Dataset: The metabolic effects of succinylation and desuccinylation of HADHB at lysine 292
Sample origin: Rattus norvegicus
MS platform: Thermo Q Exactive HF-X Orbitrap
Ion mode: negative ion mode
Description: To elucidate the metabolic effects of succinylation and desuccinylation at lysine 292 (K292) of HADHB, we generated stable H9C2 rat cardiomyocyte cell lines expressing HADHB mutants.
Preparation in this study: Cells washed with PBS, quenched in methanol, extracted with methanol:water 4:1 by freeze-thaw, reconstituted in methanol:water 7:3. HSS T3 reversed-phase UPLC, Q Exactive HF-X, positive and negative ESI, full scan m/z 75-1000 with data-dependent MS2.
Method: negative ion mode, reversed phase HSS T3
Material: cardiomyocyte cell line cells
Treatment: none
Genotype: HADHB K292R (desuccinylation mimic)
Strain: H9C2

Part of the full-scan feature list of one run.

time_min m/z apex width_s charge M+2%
2.21 156.0289 5.8e5 29 - -
2.21 305.0847 5.7e5 5 - -
2.21 240.1033 5.6e5 4 - -
2.21 206.1007 5.6e5 7 - -
2.21 119.0685 5.1e5 4 - -
2.22 121.0808 5.9e6 6 - -
2.22 146.0902 2.8e6 5 - -
2.22 230.0953 1.8e6 8 - -
2.22 380.9974 1.6e6 7 - -
2.22 554.1440 1.3e6 5 - -
2.22 665.2854 1.3e6 4 - -
2.22 147.0963 1.2e6 6 - -
2.22 416.2283 1.0e6 4 - -
2.22 371.9936 8.2e5 11 - -
2.22 433.1779 8.2e5 5 - -
2.22 411.1982 6.7e5 4 - -
2.22 162.1079 6.3e5 4 - -
2.22 80.9640 5.8e5 19 - -
2.22 279.2323 5.0e5 16 - -
2.22 315.0959 4.9e5 3 - -
2.23 301.0583 5.8e6 6 1 -
2.23 429.1555 3.9e6 4 1 -
2.23 142.0648 3.1e6 4 - -
2.23 407.1753 2.9e6 4 - -
2.23 225.0636 1.6e6 9 - -
2.23 492.1420 1.6e6 5 - -
2.23 219.0763 9.5e5 7 - -
2.23 487.1113 8.7e5 4 - -
2.23 155.0339 7.0e5 26 - -
2.23 159.0918 6.1e5 7 - -
2.23 494.1401 6.0e5 4 - -
2.25 297.9445 7.8e5 43 - -
2.25 91.0287 6.4e5 7 - -
2.25 227.1030 6.2e5 17 - -
2.25 126.0298 5.2e5 22 - -
2.26 367.0871 6.5e5 11 - -
2.27 399.2345 7.1e5 4 - -
2.27 309.4576 5.2e5 4 - -
2.27 165.0739 4.5e5 7 - -
2.28 229.1548 1.1e6 7 - -
2.28 169.0499 5.9e5 22 - -
2.28 160.8915 4.9e5 6 - -
2.30 174.0219 1.6e6 10 - -
2.30 402.1219 8.4e5 7 - -
2.30 114.0264 4.9e5 13 - -
2.31 543.3128 2.6e6 4 - -
2.31 408.0900 2.4e6 7 1 -
2.31 424.1026 1.5e6 7 - -
2.31 429.1335 1.3e6 4 - -
2.31 375.9497 6.8e5 4 - -
2.31 156.0658 6.6e5 74 - -
2.31 431.1317 5.7e5 7 - -
2.31 279.0983 5.2e5 6 - -
2.31 337.9941 4.9e5 4 - -
2.31 217.0276 4.1e5 4 - -
2.32 181.0053 5.3e6 5 1 36
2.32 317.9922 5.0e6 6 1 34
2.32 234.0082 4.8e6 4 1 72
2.32 296.0082 4.7e6 5 1 31
2.32 174.0585 4.6e6 5 1 -
2.32 419.0525 3.8e6 4 - -
2.32 162.0546 2.7e6 5 - -
2.32 421.0518 2.0e6 4 - -
2.32 482.9596 1.8e6 37 - -
2.32 397.0722 1.1e6 4 - -
2.32 259.9854 9.3e5 4 - -
2.32 399.0674 8.9e5 3 - -
2.32 294.0182 7.8e5 4 - -
2.32 378.4664 6.9e5 4 - -
2.32 310.0453 6.6e5 5 - -
2.32 94.0287 6.3e5 44 - -
2.32 128.0164 6.2e5 17 - -
2.32 148.0426 5.5e5 8 - -
2.32 377.9453 5.3e5 4 - -
2.32 313.9492 5.0e5 4 - -
2.32 162.0481 4.6e5 12 - -
2.33 145.0495 3.4e6 59 - -
2.33 392.1199 1.5e6 19 - -
2.33 362.0385 9.4e5 6 - -
2.33 504.1903 8.0e5 5 - -
2.33 282.2514 6.9e5 47 - -
2.33 399.9927 6.0e5 4 - -
2.33 170.9012 5.6e5 9 - -
2.33 240.0802 4.4e5 10 - -
2.35 106.0397 3.9e6 3 - -
2.35 383.5502 5.8e5 24 - -
2.36 259.1299 3.1e6 11 - -
2.36 163.0392 8.3e5 10 - -
2.36 350.0763 8.1e5 7 - -
2.36 240.4841 7.4e5 26 - -
2.37 503.6924 1.3e6 5 - -
2.37 118.0578 1.2e6 12 - -
2.37 319.0965 1.2e6 7 - -
2.37 414.5893 1.1e6 7 - -
2.37 239.0089 7.6e5 9 - -
2.37 128.6715 5.7e5 6 - -
2.37 138.1337 4.6e5 10 - -
2.37 134.0361 4.4e5 3 - -
2.38 728.1540 1.9e6 9 1 -
2.38 342.5660 1.9e6 10 - -
2.38 524.9291 1.3e6 37 - -
2.38 272.4411 9.5e5 31 - -
2.38 460.1739 9.1e5 4 - -
2.38 331.0192 7.3e5 13 - -
2.38 921.3546 6.9e5 3 - -
2.38 129.4394 6.5e5 6 - -
2.38 270.9431 4.6e5 12 - -
2.38 160.0604 4.5e5 10 - -
2.40 217.0638 2.4e6 6 - -
2.40 899.3747 2.0e6 7 1 -
2.40 363.5712 1.8e6 7 - -
2.40 129.0368 1.3e6 10 - -
2.40 129.0733 1.0e6 7 - -
2.40 171.0932 6.1e5 12 - -
2.40 410.5634 5.8e5 22 - -
2.40 128.9596 5.7e5 4 - -
2.40 159.8927 5.6e5 13 - -
2.41 108.9009 6.6e5 11 - -
2.42 129.0636 3.8e6 18 - -
2.42 129.0657 3.6e6 16 - -
2.42 535.8715 8.9e5 76 - -
2.42 199.0186 6.3e5 7 - -
2.43 219.5625 5.8e6 7 2 -
2.43 440.1303 3.9e6 6 1 -
2.43 297.4430 3.8e6 80 - -
2.43 462.1140 1.1e6 4 - -
2.43 261.9611 7.2e5 47 - -
2.43 241.0695 6.6e5 8 - -
2.43 178.9630 6.0e5 34 - -
2.43 129.1478 5.6e5 5 - -
2.43 87.0109 5.3e5 72 - -
2.43 213.1490 4.9e5 13 - -
2.45 535.0823 2.2e6 19 2 -
2.45 85.0649 1.2e6 19 - -
2.45 271.4434 6.8e5 5 - -
2.45 145.0606 6.6e5 16 - -
2.45 174.9458 6.0e5 103 - -
2.45 170.8327 4.9e5 7 - -
2.45 136.9166 4.5e5 8 - -
2.45 549.9528 4.3e5 8 - -
2.46 190.0530 2.3e6 10 - -
2.46 191.0554 8.8e5 12 - -
2.46 576.9062 7.6e5 19 - -
2.46 169.0497 6.1e5 23 - -
2.46 210.9292 4.3e5 6 - -
2.47 227.0414 5.3e6 8 - -
2.47 109.0395 2.8e6 19 - -
2.47 127.0388 2.3e6 25 - -
2.47 202.9957 2.2e6 6 - -
2.47 158.0810 1.8e6 18 - -
2.47 168.0186 1.5e6 5 - -
2.47 507.1564 1.5e6 5 - -
2.47 169.0162 1.2e6 4 - -
2.47 92.0242 9.5e5 22 - -
2.47 157.0128 7.8e5 140 - -
2.47 228.0416 7.7e5 4 - -
2.47 91.0285 7.4e5 8 - -
2.47 107.0241 7.4e5 3 - -
2.47 108.0194 5.7e5 5 - -
2.47 99.0189 5.7e5 20 - -
2.47 129.0308 4.9e5 5 - -
2.47 180.0659 4.9e5 5 - -
2.48 370.5809 2.8e6 9 2 -
2.48 149.0090 1.8e6 9 - -
2.48 383.0519 1.6e6 14 - -
2.48 97.0396 1.1e6 11 - -
2.48 204.9929 7.1e5 7 - -
2.48 150.9878 6.0e5 5 - -
2.48 124.0506 5.6e5 41 - -
2.48 280.9801 5.4e5 8 - -
2.48 786.1519 5.2e5 4 - -
2.48 126.0298 5.1e5 10 - -
2.48 136.0987 5.0e5 19 - -
2.48 252.9046 4.8e5 35 - -
2.48 544.8861 4.5e5 5 - -
2.50 391.5705 1.6e6 7 - -
2.50 316.4208 7.6e5 25 - -
2.50 332.8445 6.6e5 16 - -
2.50 143.0203 5.4e5 14 - -
2.50 301.9433 5.1e5 6 - -
2.50 134.8935 4.6e5 28 - -
2.51 168.0448 5.9e5 16 - -
2.51 443.0197 4.1e5 5 - -
2.52 784.1454 1.7e6 7 - -
2.52 171.0115 1.1e6 9 - -
2.52 252.0877 8.9e5 8 - -
2.52 305.0673 8.7e5 8 - -
2.52 293.1133 8.0e5 11 - -
2.52 83.0492 7.1e5 15 - -
2.52 595.8897 6.4e5 20 - -
2.52 119.0386 5.5e5 6 - -
2.52 85.0033 4.4e5 5 - -
2.53 271.9394 3.3e6 32 - -
2.53 305.0224 1.3e6 57 - -
2.53 282.9556 7.3e5 10 - -
2.53 504.9438 6.8e5 56 - -
2.53 503.9595 5.4e5 6 - -
2.55 162.8381 3.0e6 105 - -
2.55 240.9766 2.4e6 39 - -
2.56 138.1334 4.3e5 4 - -
